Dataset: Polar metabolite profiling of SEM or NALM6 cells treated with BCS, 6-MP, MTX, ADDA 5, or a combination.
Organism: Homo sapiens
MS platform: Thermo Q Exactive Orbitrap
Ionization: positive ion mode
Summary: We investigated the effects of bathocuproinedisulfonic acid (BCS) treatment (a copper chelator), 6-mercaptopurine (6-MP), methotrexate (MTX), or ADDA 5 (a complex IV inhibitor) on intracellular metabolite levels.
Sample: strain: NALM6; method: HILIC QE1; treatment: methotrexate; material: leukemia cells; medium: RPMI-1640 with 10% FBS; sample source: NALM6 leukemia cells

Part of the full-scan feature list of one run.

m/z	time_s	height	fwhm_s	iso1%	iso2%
409.072	902	2.8e5	16	14	-
414.026	902	1.1e5	21	-	-
162.066	902	4.6e4	181	-	-
734.981	902	4.6e4	20	-	-
457.303	902	3.8e4	31	-	-
327.139	904	4.5e4	39	-	-
158.986	904	4.0e4	153	-	-
101.066	904	3.8e4	25	-	-
177.127	904	3.4e4	39	-	-
176.139	905	2.1e5	212	-	-
503.907	907	3.9e4	16	-	-
363.010	907	3.7e4	82	-	-
113.042	907	3.2e4	21	-	-
186.039	907	3.1e4	28	-	-
124.093	909	2.1e5	23	-	-
124.097	909	6.5e4	15	-	-
449.336	909	3.9e4	107	-	-
171.040	909	3.6e4	81	-	-
97.076	909	3.5e4	66	-	-
113.963	909	3.4e4	20	-	-
125.084	910	6.1e5	53	-	-
227.066	910	3.8e4	39	-	-
224.055	910	3.3e4	48	-	-
227.102	910	3.2e4	12	-	-
424.965	912	4.6e4	18	-	-
221.113	912	3.7e4	10	-	-
368.164	912	3.4e4	23	-	-
240.180	912	3.1e4	26	-	-
202.118	913	9.5e4	51	-	-
193.143	913	4.1e4	31	-	-
154.086	915	3.6e4	74	-	-
456.938	917	2.3e5	23	16	-
430.000	917	1.3e5	23	-	-
98.096	917	4.0e4	38	-	-
434.956	918	7.1e4	18	-	-
196.133	918	3.7e4	117	-	-
280.162	918	3.4e4	130	-	-
152.107	918	3.3e4	74	-	-
211.169	918	3.1e4	11	-	-
502.242	920	3.4e4	25	-	-
371.171	920	3.1e4	13	-	-
197.001	922	3.1e4	99	-	-
73.076	923	3.4e4	15	-	-
164.143	925	3.1e4	12	-	-
387.165	927	4.6e4	151	-	-
153.091	927	3.5e4	71	-	-
189.065	927	3.1e4	34	-	-
267.083	928	3.4e4	49	-	-
313.118	928	3.1e4	31	-	-
125.084	930	3.4e5	7	-	-
117.113	932	3.8e4	21	-	-
129.138	932	3.1e4	16	-	-
302.246	933	5.3e4	26	-	-
709.933	933	5.0e4	15	-	-
485.219	933	4.0e4	49	-	-
140.107	933	3.4e4	28	-	-
381.170	933	3.4e4	43	-	-
182.009	935	4.3e4	138	-	-
190.061	935	4.1e4	225	-	-
456.231	935	3.1e4	18	-	-
164.045	938	3.2e4	48	-	-
749.992	940	6.4e4	23	-	-
190.107	940	3.3e4	38	-	-
308.167	940	3.1e4	54	-	-
186.148	941	4.0e4	23	-	-
137.034	943	3.6e4	67	-	-
161.096	943	3.0e4	15	-	-
136.062	945	1.0e6	16	-	-
124.050	945	9.4e4	36	-	-
124.098	945	6.6e4	16	-	-
182.044	945	3.7e4	53	-	-
270.115	945	3.2e4	28	-	-
219.174	945	3.1e4	94	-	-
125.084	946	5.3e5	16	-	-
364.023	946	3.3e4	34	-	-
119.085	948	2.1e5	89	-	-
207.097	948	6.1e4	36	-	-
302.245	948	4.5e4	38	-	-
189.087	948	3.9e4	56	-	-
172.169	948	3.6e4	28	-	-
368.164	951	3.2e4	31	-	-
118.050	951	3.1e4	49	-	-
124.094	956	1.4e5	16	-	-
164.143	956	3.3e4	26	-	-
159.099	958	3.3e4	12	-	-
125.084	959	4.5e5	18	-	-
803.953	959	9.2e4	18	-	-
124.125	959	7.7e4	23	-	-
206.044	959	3.4e4	79	-	-
211.169	959	3.1e4	13	-	-
798.998	963	3.1e5	33	37	23
117.066	964	3.8e4	33	-	-
183.040	964	3.8e4	41	-	-
124.123	966	8.7e4	13	-	-
126.093	966	5.9e4	51	-	-
191.045	966	3.7e4	77	-	-
110.060	966	3.4e4	82	-	-
117.138	966	3.2e4	28	-	-
227.066	968	3.9e4	35	-	-
136.050	968	3.3e4	10	-	-
125.084	969	2.7e5	7	-	-
178.035	969	3.4e4	21	-	-
112.087	974	3.5e4	46	-	-
125.084	976	2.7e5	10	-	-
237.169	976	3.3e4	95	-	-
144.102	978	3.7e4	140	-	-
236.124	979	4.1e4	36	-	-
157.170	979	3.6e4	15	-	-
204.086	979	3.1e4	31	-	-
124.083	981	1.6e5	38	-	-
72.044	983	3.9e4	117	-	-
165.068	983	3.7e4	18	-	-
97.076	983	3.1e4	41	-	-
143.118	984	3.5e4	16	-	-
137.050	984	3.1e4	25	-	-
164.045	986	3.4e4	11	-	-
153.102	989	3.5e4	16	-	-
230.066	989	3.0e4	18	-	-
261.130	992	4.8e4	62	-	-
162.087	992	4.7e4	61	-	-
153.091	992	3.8e4	43	-	-
186.039	992	3.8e4	15	-	-
144.076	992	3.8e4	28	-	-
421.335	992	3.5e4	51	-	-
172.096	994	4.1e4	100	-	-
174.112	994	4.0e4	38	-	-
399.250	994	3.4e4	28	-	-
301.089	994	3.0e4	30	-	-
175.180	996	3.4e4	25	-	-
300.216	996	3.3e4	36	-	-
183.040	996	3.3e4	36	-	-
118.122	996	3.3e4	118	-	-
178.159	997	3.5e4	35	-	-
115.086	997	3.1e4	23	-	-
119.085	999	2.1e5	39	-	-
119.081	999	1.3e5	54	-	-
180.102	999	3.6e4	20	-	-
271.095	999	3.3e4	64	-	-
124.095	1001	6.2e4	36	-	-
175.148	1001	3.6e4	10	-	-
242.065	1001	3.4e4	21	-	-
252.105	1001	3.2e4	20	-	-
191.045	1001	3.2e4	18	-	-
169.086	1001	3.1e4	13	-	-
416.264	1001	3.1e4	8	-	-
709.934	1002	5.4e4	21	-	-
315.174	1002	3.6e4	30	-	-
421.000	1004	1.2e5	23	-	-
425.955	1004	4.5e4	23	-	-
238.180	1004	3.4e4	26	-	-
214.143	1006	4.3e4	51	-	-
378.968	1006	3.6e4	35	-	-
198.055	1006	3.5e4	13	-	-
176.103	1007	1.6e5	39	-	-
828.254	1010	4.1e4	12	-	-
533.292	1010	3.9e4	95	-	-
168.102	1010	3.3e4	16	-	-
171.040	1012	3.9e4	58	-	-
245.072	1015	4.2e4	79	-	-
197.001	1015	4.0e4	21	-	-
110.071	1015	3.1e4	20	-	-
164.143	1017	3.3e4	44	-	-
308.167	1017	3.1e4	8	-	-
182.009	1017	3.1e4	13	-	-
248.091	1017	3.1e4	30	-	-
399.250	1019	3.8e4	25	-	-
376.005	1019	3.6e4	8	-	-
143.118	1019	3.5e4	30	-	-
97.076	1019	3.1e4	31	-	-
137.059	1019	3.1e4	28	-	-
484.253	1020	3.9e4	82	-	-
168.138	1020	3.6e4	18	-	-
177.087	1022	1.4e5	35	-	-
709.790	1022	3.6e4	28	-	-
112.087	1024	3.4e4	21	-	-
166.108	1024	3.2e4	13	-	-
244.154	1025	3.2e4	85	-	-
710.076	1027	3.7e4	15	-	-
225.196	1027	3.6e4	31	-	-
85.076	1029	4.8e4	38	-	-
272.185	1029	3.0e4	23	-	-
153.102	1030	3.2e4	20	-	-
124.082	1032	2.1e5	7	-	-
219.174	1032	3.7e4	46	-	-
175.180	1033	3.6e4	21	-	-
124.082	1035	1.5e5	20	-	-
152.107	1040	4.7e4	54	-	-
